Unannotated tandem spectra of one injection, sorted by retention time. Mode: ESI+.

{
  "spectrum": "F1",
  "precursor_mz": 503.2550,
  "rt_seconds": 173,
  "data": [[105.0706,146],[106.0695,100],[133.0997,254],[135.0800,118],[137.0956,172],[149.1335,92],[163.1469,90],[167.0704,120],[173.1293,102],[191.1426,440],[192.1414,161],[209.1525,999],[210.1565,213],[371.2032,141]]
}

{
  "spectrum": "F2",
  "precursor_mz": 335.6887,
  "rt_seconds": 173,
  "data": [[99.0438,159],[133.0857,291],[177.1125,124],[189.0458,109],[230.1130,258],[252.1277,154],[274.1392,134],[277.0999,190],[305.1544,228],[316.1816,415],[316.6827,192],[327.1709,999],[327.6732,374],[328.1693,109]]
}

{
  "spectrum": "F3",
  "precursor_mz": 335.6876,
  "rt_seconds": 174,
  "data": [[133.0853,86],[197.1093,73],[208.0988,70],[230.1152,118],[252.1243,97],[296.1552,77],[305.1573,133],[316.1775,363],[316.6841,169],[324.6900,82],[325.1955,75],[327.1709,999],[327.6712,369],[328.1652,114]]
}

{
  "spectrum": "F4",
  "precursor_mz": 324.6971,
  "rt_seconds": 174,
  "data": [[133.0836,256],[186.0862,161],[208.0999,272],[219.1224,253],[267.2664,310],[285.1530,172],[285.2796,693],[286.2831,256],[303.2849,180],[316.1790,999],[316.6826,283],[317.1786,241],[323.1451,203],[324.6999,165]]
}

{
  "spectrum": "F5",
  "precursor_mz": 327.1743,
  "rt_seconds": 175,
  "data": [[107.0687,112],[133.0830,267],[163.1318,999],[164.1345,153],[230.1101,195],[241.1366,181],[252.1217,119],[267.2714,236],[274.1376,114],[277.0586,124],[285.2783,553],[316.1773,310],[316.6836,148],[317.1852,155]]
}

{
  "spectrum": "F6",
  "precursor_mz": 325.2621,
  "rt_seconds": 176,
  "data": [[107.0698,423],[125.0983,58],[163.1309,999],[164.1365,78],[173.0773,63],[177.1087,74],[204.0734,98],[205.0665,51],[217.1028,74],[268.2692,71],[285.2787,340],[286.2814,65],[295.1316,105],[303.2878,96]]
}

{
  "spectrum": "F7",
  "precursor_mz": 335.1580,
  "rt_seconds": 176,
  "data": [[119.0513,65],[133.0871,117],[161.0654,117],[178.1170,70],[225.0922,107],[241.1309,65],[252.1246,81],[274.1412,91],[277.0935,107],[309.7108,73],[316.1795,109],[327.1249,70],[327.1687,166],[335.1544,999]]
}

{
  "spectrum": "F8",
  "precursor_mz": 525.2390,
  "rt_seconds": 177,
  "data": [[122.0355,113],[131.0492,95],[133.0824,83],[137.0589,993],[163.0763,172],[163.1333,98],[181.0497,316],[182.0897,95],[221.1127,95],[295.1302,288],[327.1591,999],[328.1615,187],[337.1356,92],[365.1331,227]]
}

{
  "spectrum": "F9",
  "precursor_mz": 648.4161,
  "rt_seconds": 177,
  "data": [[133.0851,159],[177.1102,98],[197.0353,79],[197.0688,72],[221.1394,106],[271.0939,70],[283.1712,77],[305.1545,77],[349.1915,86],[398.1050,67],[485.3547,89],[631.3503,999],[632.3588,276],[633.3605,103]]
}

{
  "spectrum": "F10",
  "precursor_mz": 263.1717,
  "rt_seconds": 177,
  "data": [[119.0838,51],[163.0257,89],[175.0618,92],[182.1053,999],[183.1051,102],[201.0782,64],[205.0920,56],[217.0533,61],[219.0916,66],[227.1263,64],[227.1631,166],[228.1656,64],[235.0632,86],[245.1336,66]]
}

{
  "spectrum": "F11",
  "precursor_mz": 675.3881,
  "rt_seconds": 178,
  "data": [[99.0442,46],[133.0861,176],[155.0676,102],[177.1106,117],[199.0961,57],[221.1382,53],[243.1216,60],[261.1330,73],[265.1635,52],[305.1590,51],[349.1841,99],[393.2117,57],[587.3290,50],[675.3781,999]]
}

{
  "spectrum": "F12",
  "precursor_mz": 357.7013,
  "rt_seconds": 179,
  "data": [[163.0728,82],[177.1110,56],[208.0939,56],[233.0701,63],[252.1275,78],[274.1433,74],[296.1530,54],[338.1920,226],[338.6940,175],[346.7060,130],[347.2034,95],[349.1839,999],[349.6826,234],[350.1843,109]]
}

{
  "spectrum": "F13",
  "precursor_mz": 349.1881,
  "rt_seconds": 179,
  "data": [[133.0841,138],[185.1136,999],[186.1163,115],[208.1010,77],[219.1238,113],[230.1118,85],[241.1336,107],[252.1259,79],[263.1472,93],[274.1385,93],[303.1389,64],[338.1928,274],[338.6955,215],[349.1841,426]]
}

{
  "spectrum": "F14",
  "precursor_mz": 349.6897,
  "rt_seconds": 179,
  "data": [[133.0847,98],[173.0780,60],[185.1141,999],[186.1178,135],[208.0981,85],[230.1122,134],[252.1253,81],[261.1295,98],[274.1395,71],[305.1535,85],[338.1918,74],[338.6931,200],[339.1962,85],[349.6872,138]]
}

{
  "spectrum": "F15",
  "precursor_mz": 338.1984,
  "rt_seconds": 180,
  "data": [[133.0848,400],[177.1111,157],[188.1025,116],[197.1078,168],[210.1146,107],[219.1222,179],[232.1278,139],[241.1354,186],[263.1476,237],[285.1610,91],[318.6959,105],[329.1857,999],[329.6864,379],[330.1887,135]]
}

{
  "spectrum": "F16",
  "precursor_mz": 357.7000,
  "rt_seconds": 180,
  "data": [[133.0844,250],[163.0763,109],[177.1100,106],[209.0974,111],[233.0750,117],[252.1198,97],[286.1171,106],[321.1741,100],[338.1927,156],[338.6922,223],[346.7020,192],[349.1823,999],[349.6844,242],[350.1858,109]]
}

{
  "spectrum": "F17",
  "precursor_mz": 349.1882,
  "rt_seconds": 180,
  "data": [[185.1139,999],[186.1200,102],[207.0212,28],[218.1486,29],[219.1209,44],[228.1087,29],[243.1134,32],[266.1288,27],[310.0834,65],[338.1935,69],[338.6917,63],[339.2030,37],[347.1507,54],[349.1870,106]]
}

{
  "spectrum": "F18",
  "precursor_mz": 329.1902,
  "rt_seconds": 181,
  "data": [[133.0855,899],[144.0757,334],[155.0995,215],[166.0881,276],[177.1113,432],[188.1023,455],[199.1215,243],[210.1142,296],[221.1363,209],[232.1290,284],[311.1256,337],[318.1951,999],[318.6951,390],[329.1870,739]]
}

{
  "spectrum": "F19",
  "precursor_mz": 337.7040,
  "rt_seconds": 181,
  "data": [[133.0848,145],[144.0760,96],[177.1099,114],[188.1021,135],[210.1152,182],[232.1290,150],[254.1418,123],[277.0972,65],[318.1930,187],[318.6943,116],[326.7109,79],[329.1864,999],[329.6888,327],[330.1893,86]]
}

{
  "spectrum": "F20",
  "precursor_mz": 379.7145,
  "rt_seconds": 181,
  "data": [[133.0838,97],[233.0686,65],[241.1351,52],[252.1247,53],[274.1388,59],[349.1825,100],[360.2059,286],[360.7068,181],[368.7183,202],[369.2227,94],[371.1966,999],[371.6984,376],[372.1994,130],[372.6973,60]]
}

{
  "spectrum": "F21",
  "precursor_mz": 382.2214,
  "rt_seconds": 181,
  "data": [[133.0839,138],[177.1109,85],[241.1336,102],[296.1530,63],[318.1595,123],[347.1689,48],[349.1807,67],[371.1976,999],[371.6981,525],[372.1992,112],[379.1810,57],[379.6827,143],[380.1812,85],[380.2086,85]]
}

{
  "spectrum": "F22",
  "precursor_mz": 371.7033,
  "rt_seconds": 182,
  "data": [[133.0848,610],[177.1109,279],[208.0990,304],[209.1542,230],[230.1126,607],[252.1257,509],[274.1396,428],[296.1522,324],[349.1825,262],[360.2074,851],[360.7067,846],[361.2094,310],[369.2210,351],[371.6992,999]]
}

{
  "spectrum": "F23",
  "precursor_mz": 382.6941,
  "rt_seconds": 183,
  "data": [[133.0827,174],[177.1100,100],[230.1102,109],[241.1340,101],[248.1375,197],[252.1283,106],[310.0850,131],[371.1972,419],[371.6987,570],[372.1995,403],[372.6981,108],[380.1823,167],[380.2130,132],[382.6891,999]]
}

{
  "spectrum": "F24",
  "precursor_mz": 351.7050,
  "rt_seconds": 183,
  "data": [[133.0853,999],[144.0762,345],[166.0888,832],[177.1117,332],[188.1027,607],[199.1254,153],[210.1152,673],[221.1362,183],[232.1292,506],[254.1412,234],[340.7084,809],[341.2128,217],[349.2198,133],[351.7005,602]]
}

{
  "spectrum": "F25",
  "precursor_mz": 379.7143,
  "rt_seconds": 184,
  "data": [[133.0858,112],[171.1007,164],[177.1068,59],[189.1106,160],[248.1376,999],[249.1411,174],[274.1427,64],[285.1634,64],[318.1648,55],[360.2048,110],[368.7179,92],[369.2195,88],[371.1957,347],[371.6979,135]]
}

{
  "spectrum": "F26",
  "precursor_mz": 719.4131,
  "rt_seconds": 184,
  "data": [[100.0496,54],[133.0817,121],[155.0674,67],[167.0689,63],[177.1115,77],[221.1349,61],[239.1484,67],[248.1379,61],[261.1286,94],[391.2522,55],[429.1617,55],[465.0304,55],[497.7592,54],[717.3663,999]]
}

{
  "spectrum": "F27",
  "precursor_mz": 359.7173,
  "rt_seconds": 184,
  "data": [[133.0853,190],[163.0757,124],[177.1118,104],[188.1026,84],[210.1162,69],[232.1289,82],[254.1401,82],[340.2082,353],[340.7089,167],[348.7212,130],[349.2223,98],[351.1993,999],[351.7000,365],[352.2029,99]]
}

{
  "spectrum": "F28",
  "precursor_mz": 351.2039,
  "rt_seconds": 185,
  "data": [[133.0856,408],[144.0765,198],[166.0882,344],[177.1094,531],[188.1011,459],[199.1229,251],[210.1171,207],[221.1372,371],[232.1268,388],[243.1502,357],[254.1404,148],[340.2058,999],[340.7087,730],[349.2206,201]]
}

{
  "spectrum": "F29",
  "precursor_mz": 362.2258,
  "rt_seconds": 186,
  "data": [[102.0666,139],[124.0797,143],[133.0850,999],[146.0924,84],[155.0982,346],[163.0739,91],[177.1109,803],[199.1242,530],[221.1367,500],[243.1495,345],[265.1621,258],[309.1855,115],[340.2063,89],[360.2038,90]]
}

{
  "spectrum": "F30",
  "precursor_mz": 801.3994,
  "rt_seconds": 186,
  "data": [[133.0663,99],[161.0602,107],[167.0647,95],[181.0930,90],[191.1110,111],[203.0697,90],[281.0773,99],[281.1573,123],[346.6899,95],[373.2177,90],[403.1987,107],[746.4313,115],[799.3783,103],[801.3884,999]]
}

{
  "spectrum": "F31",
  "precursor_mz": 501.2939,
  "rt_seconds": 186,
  "data": [[111.0464,237],[133.0837,163],[209.1513,202],[217.1144,149],[349.1825,184],[393.2061,167],[437.2397,184],[490.2664,999],[490.7700,528],[491.2751,255],[498.2493,262],[498.7694,478],[499.2813,213],[499.7860,156]]
}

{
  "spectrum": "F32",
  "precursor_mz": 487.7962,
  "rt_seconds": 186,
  "data": [[113.0589,186],[133.0860,215],[155.0764,152],[307.1233,142],[349.1862,289],[393.2080,215],[407.2168,127],[437.2327,211],[458.8130,127],[479.2751,999],[479.7761,646],[480.2778,495],[481.2595,152],[485.2762,142]]
}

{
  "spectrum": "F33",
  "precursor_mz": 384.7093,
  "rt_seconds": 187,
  "data": [[133.0856,243],[144.0764,81],[177.1109,198],[188.1015,93],[210.1149,143],[232.1276,177],[254.1408,103],[263.1466,109],[373.2135,605],[373.7128,883],[374.2155,400],[382.2201,278],[382.7246,98],[384.7048,999]]
}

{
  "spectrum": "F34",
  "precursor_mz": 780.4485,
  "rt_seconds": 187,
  "data": [[99.0414,31],[130.0631,26],[143.1250,25],[155.0706,27],[177.1113,30],[181.0466,24],[319.1089,25],[395.1710,24],[437.2292,36],[542.2817,24],[763.4355,252],[764.4428,120],[765.4339,25],[780.4596,999]]
}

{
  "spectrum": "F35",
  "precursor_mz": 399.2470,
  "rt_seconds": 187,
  "data": [[133.0855,350],[155.0764,133],[177.1136,130],[217.0997,130],[218.1076,133],[352.1307,137],[362.2241,236],[382.2173,549],[382.7196,310],[388.2457,140],[390.7318,573],[391.2315,323],[393.2091,999],[393.7090,326]]
}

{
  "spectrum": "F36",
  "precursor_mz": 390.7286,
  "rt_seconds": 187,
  "data": [[133.0831,353],[134.0901,149],[138.0320,255],[177.1085,166],[241.1324,366],[263.1485,166],[373.2178,157],[381.1982,268],[381.7026,174],[382.2186,999],[382.7183,455],[388.6840,285],[389.1791,867],[390.7301,247]]
}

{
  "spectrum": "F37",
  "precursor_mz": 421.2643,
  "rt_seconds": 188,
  "data": [[133.0850,107],[177.1114,45],[274.1388,34],[393.2099,46],[404.2315,377],[404.7343,151],[405.2331,49],[412.7447,889],[413.2463,341],[413.7463,96],[415.2231,999],[415.7247,289],[416.2259,43],[421.2592,203]]
}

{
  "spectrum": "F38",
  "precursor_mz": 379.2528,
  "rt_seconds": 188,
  "data": [[133.0838,193],[166.0883,73],[177.1115,138],[199.1232,73],[210.1151,110],[221.1351,83],[232.1307,79],[362.2207,734],[362.7212,184],[370.7337,627],[371.2351,238],[371.7351,78],[373.2118,999],[373.7136,342]]
}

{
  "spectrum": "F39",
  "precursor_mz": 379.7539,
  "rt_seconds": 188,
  "data": [[133.0840,272],[177.1109,228],[188.1017,84],[221.1378,126],[254.1411,109],[362.2210,535],[362.7206,219],[363.2233,87],[370.7326,665],[371.2345,258],[371.7344,86],[373.2129,999],[373.7112,242],[374.2140,187]]
}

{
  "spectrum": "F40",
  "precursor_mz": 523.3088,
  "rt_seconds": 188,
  "data": [[133.0838,124],[177.1091,104],[261.1279,107],[349.1858,113],[393.2085,128],[423.2053,128],[437.2407,147],[512.2802,999],[512.7820,688],[513.2839,328],[520.2655,458],[520.7949,494],[521.2929,228],[521.7932,160]]
}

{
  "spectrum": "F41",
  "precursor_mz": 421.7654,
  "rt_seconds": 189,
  "data": [[133.0857,104],[177.1111,46],[274.1385,45],[296.1508,56],[393.2077,47],[404.2315,318],[404.7330,168],[405.2342,49],[412.7452,669],[413.2444,262],[413.7464,109],[415.2223,999],[415.7241,321],[416.2245,90]]
}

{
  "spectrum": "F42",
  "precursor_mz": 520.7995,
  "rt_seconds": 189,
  "data": [[133.0855,176],[195.1183,100],[261.1325,147],[349.1828,233],[393.2058,138],[501.2894,300],[501.7916,161],[509.8031,570],[510.3085,231],[511.3009,109],[512.2809,999],[512.7813,495],[513.2863,163],[518.3154,309]]
}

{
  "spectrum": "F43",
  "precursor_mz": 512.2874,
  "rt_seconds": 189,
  "data": [[133.0847,168],[177.1139,133],[217.1033,146],[265.1451,128],[393.2072,170],[415.2260,128],[479.2803,117],[481.2553,123],[501.2887,618],[501.7898,663],[502.2951,170],[509.8038,908],[510.3013,541],[512.2800,999]]
}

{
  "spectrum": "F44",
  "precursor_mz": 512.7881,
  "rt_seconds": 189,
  "data": [[133.0855,203],[173.0770,186],[349.1804,239],[393.2072,305],[437.2360,217],[501.2934,898],[501.7878,743],[502.2920,407],[502.7927,270],[509.8001,999],[510.3071,455],[510.8058,363],[511.2757,181],[512.7825,835]]
}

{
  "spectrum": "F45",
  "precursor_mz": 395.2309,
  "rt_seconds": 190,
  "data": [[133.0844,686],[177.1112,397],[188.1019,242],[210.1148,235],[221.1377,248],[232.1280,205],[243.1497,206],[254.1410,202],[276.1539,162],[384.2341,891],[384.7359,497],[392.7474,308],[393.2473,294],[395.2255,999]]
}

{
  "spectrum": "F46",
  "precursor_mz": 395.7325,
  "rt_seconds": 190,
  "data": [[133.0851,972],[166.0890,385],[177.1107,489],[188.1016,526],[210.1147,755],[221.1371,414],[232.1276,520],[243.1510,446],[254.1412,704],[384.2343,999],[384.7339,946],[385.2373,378],[392.7470,443],[393.2487,344]]
}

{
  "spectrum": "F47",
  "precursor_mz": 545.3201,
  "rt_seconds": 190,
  "data": [[133.0837,194],[177.1123,86],[195.1232,100],[239.1479,81],[261.1293,94],[437.2297,124],[534.2935,692],[534.7966,388],[535.2949,278],[542.2759,271],[542.8035,566],[543.3065,441],[543.8068,143],[545.3125,999]]
}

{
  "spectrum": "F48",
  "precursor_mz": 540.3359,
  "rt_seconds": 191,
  "data": [[133.0858,107],[261.1315,78],[305.1583,78],[393.2113,108],[520.2616,87],[523.3006,210],[523.8017,97],[531.8154,532],[532.3165,269],[532.8173,144],[534.2952,999],[534.7936,498],[535.2986,82],[540.3300,303]]
}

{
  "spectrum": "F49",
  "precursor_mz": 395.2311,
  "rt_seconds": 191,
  "data": [[133.0847,799],[177.1114,500],[188.1010,370],[199.1227,348],[210.1149,325],[221.1365,344],[232.1279,299],[243.1496,223],[254.1392,305],[384.2339,999],[384.7359,860],[385.2356,290],[392.7474,575],[393.2482,407]]
}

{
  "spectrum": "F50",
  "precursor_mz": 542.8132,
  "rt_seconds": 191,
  "data": [[133.0858,116],[177.1108,118],[523.3073,225],[523.7995,178],[524.3016,148],[531.8160,648],[532.3168,483],[532.8190,148],[534.2957,965],[534.7936,440],[535.2969,149],[540.3292,166],[540.8312,274],[542.8071,999]]
}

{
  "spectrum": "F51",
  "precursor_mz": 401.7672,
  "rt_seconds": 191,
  "data": [[133.0849,347],[177.1107,146],[221.1378,136],[232.1286,188],[254.1410,131],[382.2097,107],[384.2345,490],[384.7346,391],[392.7482,891],[393.2481,381],[393.7494,174],[395.2246,999],[395.7264,438],[396.2269,200]]
}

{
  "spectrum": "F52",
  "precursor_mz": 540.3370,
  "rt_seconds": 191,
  "data": [[133.0861,184],[195.1184,81],[305.1544,117],[393.2093,165],[437.2372,83],[523.3025,210],[523.8015,126],[531.8152,587],[532.3156,563],[532.8148,212],[533.3130,78],[534.2927,999],[534.7963,514],[535.2952,200]]
}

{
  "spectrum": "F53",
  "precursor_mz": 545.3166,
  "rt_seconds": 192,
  "data": [[133.0851,158],[261.1278,82],[262.1363,76],[343.0997,78],[349.1822,105],[393.2080,197],[512.2654,69],[534.2950,999],[534.7936,573],[535.2989,341],[542.2748,323],[542.8044,823],[543.3069,627],[543.8039,144]]
}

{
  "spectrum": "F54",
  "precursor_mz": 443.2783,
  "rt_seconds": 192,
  "data": [[133.0850,110],[318.1656,45],[340.1797,42],[393.2097,48],[426.2451,368],[426.7463,120],[427.2457,53],[434.7588,888],[435.2596,390],[435.7614,131],[437.2358,999],[437.7375,348],[438.2373,78],[443.2716,404]]
}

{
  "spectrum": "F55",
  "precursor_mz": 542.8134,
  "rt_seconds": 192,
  "data": [[195.1198,195],[349.1857,177],[393.2081,181],[437.2337,331],[523.2986,343],[523.8030,269],[531.8137,687],[532.3207,422],[532.8140,181],[534.2923,924],[534.7950,999],[535.2943,302],[540.3281,611],[540.8338,411]]
}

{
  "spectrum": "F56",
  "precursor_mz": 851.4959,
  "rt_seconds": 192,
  "data": [[133.0809,160],[177.1106,165],[181.0478,84],[199.0946,92],[261.1334,73],[265.1652,98],[343.1035,81],[349.1890,95],[437.2425,123],[525.2874,90],[683.7982,78],[764.4178,81],[849.4443,174],[851.4868,999]]
}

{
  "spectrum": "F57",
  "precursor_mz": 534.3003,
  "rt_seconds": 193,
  "data": [[177.1082,192],[199.0954,112],[261.1271,119],[287.1517,110],[305.1551,160],[393.2028,168],[437.2379,138],[523.3036,768],[523.8055,434],[524.3026,117],[525.2969,108],[531.8144,999],[532.3167,453],[534.2933,703]]
}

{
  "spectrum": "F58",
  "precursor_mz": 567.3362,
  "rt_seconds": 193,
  "data": [[111.0442,165],[133.0859,222],[177.1116,97],[239.1463,97],[261.1288,174],[393.2069,120],[437.2317,77],[556.3057,495],[556.8101,510],[557.3109,270],[564.2926,296],[564.8175,999],[565.3205,507],[565.8221,167]]
}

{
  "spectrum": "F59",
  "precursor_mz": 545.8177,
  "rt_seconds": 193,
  "data": [[133.0842,999],[177.1107,388],[181.0488,477],[195.1219,230],[199.0956,169],[221.1371,163],[239.1474,298],[243.1199,294],[272.1564,208],[283.1730,329],[287.1449,238],[327.2014,175],[331.1736,291],[534.2963,199]]
}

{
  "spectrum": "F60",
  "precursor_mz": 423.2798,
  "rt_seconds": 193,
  "data": [[133.0847,263],[177.1104,100],[210.1162,74],[221.1371,99],[254.1406,83],[406.2474,526],[406.7494,206],[414.7609,999],[415.2620,468],[415.7650,141],[417.2389,899],[417.7402,394],[418.2394,97],[423.2755,356]]
}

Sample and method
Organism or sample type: Homo sapiens
Mass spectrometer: maXis
Run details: material: skin swab
Title: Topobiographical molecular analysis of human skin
